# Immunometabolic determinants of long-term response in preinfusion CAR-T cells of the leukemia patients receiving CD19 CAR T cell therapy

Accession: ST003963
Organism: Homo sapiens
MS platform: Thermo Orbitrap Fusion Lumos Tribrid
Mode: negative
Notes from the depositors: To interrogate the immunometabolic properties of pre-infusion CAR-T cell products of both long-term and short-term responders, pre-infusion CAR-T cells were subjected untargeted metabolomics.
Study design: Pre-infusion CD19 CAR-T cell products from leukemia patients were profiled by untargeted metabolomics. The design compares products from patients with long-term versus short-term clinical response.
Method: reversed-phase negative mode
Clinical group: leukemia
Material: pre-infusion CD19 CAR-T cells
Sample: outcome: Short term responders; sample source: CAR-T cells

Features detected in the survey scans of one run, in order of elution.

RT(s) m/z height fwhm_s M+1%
196 202.1024 5.8e4 11 -
196 126.9052 1.6e5 4 -
199 126.9052 1.8e5 5 -
199 123.9466 1.2e5 4 -
200 111.0201 1.1e5 4 -
201 118.9270 6.5e4 8 -
204 111.0201 9.7e4 3 -
204 258.9159 5.5e4 41 -
204 202.0504 4.4e4 8 -
208 126.9052 1.8e5 6 -
208 117.0194 1.1e5 11 -
208 111.0201 1.0e5 5 -
208 118.9269 6.4e4 2 -
209 127.0150 1.3e5 8 -
211 117.0194 1.1e5 8 -
211 118.9269 5.8e4 5 -
212 633.1272 6.1e4 8 25
212 126.9051 1.7e5 8 -
212 127.0150 1.3e5 3 -
213 135.0507 8.5e4 23 -
214 202.4747 5.2e4 4 -
215 129.9365 7.0e4 9 -
215 118.9269 5.4e4 4 -
217 321.0496 5.5e4 8 -
218 131.0351 1.0e5 42 -
219 128.0355 1.1e5 40 -
220 111.0201 9.9e4 23 -
220 235.9445 5.7e4 6 -
220 281.9501 4.8e4 6 -
220 118.9270 5.3e4 11 -
222 126.9052 1.7e5 9 -
225 127.0150 1.4e5 7 -
228 126.9052 1.5e5 13 -
228 375.8437 4.4e4 39 -
228 127.0150 1.3e5 2 -
230 122.0249 1.1e5 27 -
231 205.8390 3.0e5 38 -
231 112.9994 2.8e5 106 4
231 127.0151 1.4e5 40 -
232 121.0446 1.7e5 14 -
232 117.0194 1.4e5 16 -
232 202.0899 1.7e5 35 -
232 135.0508 7.9e4 206 -
233 994.3147 1.7e5 4 95
233 751.2347 9.8e4 3 61
233 202.1054 5.5e4 9 -
233 913.2880 5.2e4 3 59
233 202.0478 4.6e4 7 -
233 718.0960 4.5e4 3 43
233 312.0953 4.4e4 3 -
234 121.0446 1.6e5 4 -
234 202.0995 1.3e5 10 -
234 131.0352 1.2e5 16 -
234 971.3118 1.0e5 3 84
234 350.0724 8.0e4 3 -
234 427.0071 6.5e4 3 -
234 118.9270 5.8e4 18 -
234 601.2485 5.5e4 3 26
234 206.9720 5.1e4 42 -
234 150.0423 4.8e4 3 -
234 550.1661 4.6e4 2 -
234 135.0314 2.6e5 3 -
234 165.1487 2.2e5 4 -
234 202.0580 1.9e5 7 -
234 557.1366 1.3e5 2 -
234 201.6846 1.2e5 7 -
234 535.1549 1.1e5 2 -
234 401.9677 9.5e4 3 15
234 303.0505 9.2e4 3 -
234 391.9390 8.3e4 3 -
234 268.0711 8.2e4 3 -
234 325.0326 6.9e4 3 -
234 403.0489 6.5e4 3 -
234 588.0664 6.4e4 2 -
234 202.0516 5.8e4 13 -
234 366.9989 5.7e4 3 -
234 202.4760 5.7e4 6 -
234 479.9840 5.3e4 3 38
234 201.3522 5.3e4 4 -
234 306.0768 4.9e4 5 -
234 415.0048 4.9e4 3 -
234 202.8093 4.9e4 4 -
234 330.0695 4.8e4 2 -
234 393.9360 4.8e4 3 -
234 397.0319 4.7e4 3 -
234 365.0508 4.7e4 3 -
234 364.1190 4.4e4 3 -
235 202.0612 2.3e5 10 -
235 202.1027 7.9e4 7 -
235 202.0931 2.1e5 9 -
235 400.0800 7.8e4 3 -
236 117.9288 2.2e5 14 -
236 129.9365 7.3e4 29 -
237 117.0195 1.7e5 7 6
237 147.0302 5.4e4 10 -
238 283.0686 7.4e4 3 -
238 227.8944 9.8e4 80 -
239 186.0775 1.5e5 3 -
239 125.8734 1.5e5 6 -
239 160.8423 6.5e4 14 -
240 129.0195 1.5e5 99 6
240 285.9088 5.4e4 55 -
240 207.8363 3.4e5 12 -
240 217.8656 2.5e5 13 -
240 198.9375 1.3e5 82 -
241 127.8704 1.1e5 13 -
241 162.8394 6.1e4 14 -
242 197.8090 3.3e5 12 -
242 195.8117 2.7e5 11 -
242 199.8064 1.5e5 12 -
242 209.8335 1.2e5 12 -
242 233.9309 1.1e5 81 -
242 157.8633 1.1e5 14 -
242 420.8414 9.7e4 52 -
242 159.8604 6.7e4 13 -
243 225.8975 3.1e5 55 -
243 352.8539 1.7e5 55 -
243 135.9022 9.4e4 81 -
243 252.9164 5.5e4 35 -
243 239.9031 9.0e4 81 -
243 371.9013 4.4e4 13 -
244 126.9052 1.3e5 7 -
244 229.8745 4.8e4 53 -
245 706.1371 2.9e5 5 24
245 377.0841 9.6e4 4 13
245 759.0484 4.7e4 4 39
246 117.0194 1.2e5 3 -
246 202.0485 7.5e4 2 -
248 378.1346 1.3e5 4 16
248 202.0435 5.0e4 3 -
248 202.0993 1.0e5 6 -
248 127.0402 8.0e4 11 -
248 502.0055 6.1e4 4 -
248 202.1025 5.8e4 6 -
248 410.0504 5.2e4 4 -
249 131.0352 2.4e5 26 6
249 266.0080 2.3e5 4 14
249 247.9978 1.9e5 4 11
249 499.0699 1.7e5 4 26
249 295.0334 1.6e5 5 10
249 506.1621 1.5e5 3 29
249 435.0787 1.3e5 3 26
249 352.0091 1.2e5 4 -
249 319.0137 1.1e5 5 -
249 254.0080 1.0e5 3 -
249 384.0695 1.0e5 4 40
249 141.9128 9.9e4 5 -
249 664.1454 9.7e4 4 -
249 567.2041 9.4e4 3 24
249 215.0755 9.4e4 3 -
249 472.0860 9.4e4 3 27
249 548.1571 9.3e4 3 -
249 594.1625 9.3e4 3 -
249 715.2341 8.9e4 3 -
249 103.9204 8.8e4 4 -
249 420.0464 8.6e4 4 -
249 714.2395 8.6e4 3 -
249 300.9769 8.0e4 6 -
249 175.0616 7.4e4 6 -
249 586.1288 6.8e4 4 32
249 429.0869 6.7e4 3 -
249 439.0907 6.7e4 3 -
249 143.0352 5.9e4 86 -
249 613.1479 5.7e4 4 -
249 255.9791 5.5e4 4 -
249 237.0050 5.3e4 3 -
249 189.0772 5.1e4 6 -
249 189.9921 5.1e4 4 -
249 355.1160 5.0e4 3 -
249 595.1560 4.9e4 3 -
249 549.1494 4.9e4 3 -
249 221.0102 4.8e4 4 -
249 421.0533 4.7e4 4 -
249 104.9282 4.4e4 3 -
250 233.0627 2.2e5 4 10
250 121.0446 1.4e5 25 -
250 202.0581 1.1e5 10 -
250 197.0660 1.1e5 3 -
250 618.1396 1.1e5 4 38
250 148.0488 1.1e5 3 -
250 251.9924 9.4e4 3 21
250 173.0458 9.3e4 6 11
250 265.0001 8.4e4 5 -
250 279.0557 7.8e4 4 21
250 428.0796 6.8e4 4 -
250 482.0465 5.7e4 4 24
250 447.1272 5.2e4 4 -
250 147.0666 4.6e4 6 -
250 117.9288 2.0e5 16 -
250 201.6826 7.7e4 6 -
250 567.0571 6.5e4 4 25
250 202.4722 6.2e4 5 -
250 392.1141 4.9e4 3 -
250 202.0374 4.4e4 4 -
251 498.0627 1.2e5 5 -
251 111.0202 1.0e5 11 -
251 544.0680 5.8e4 5 -
251 202.1122 4.8e4 4 -
251 566.0500 4.6e4 5 -
251 309.9979 2.5e5 6 -
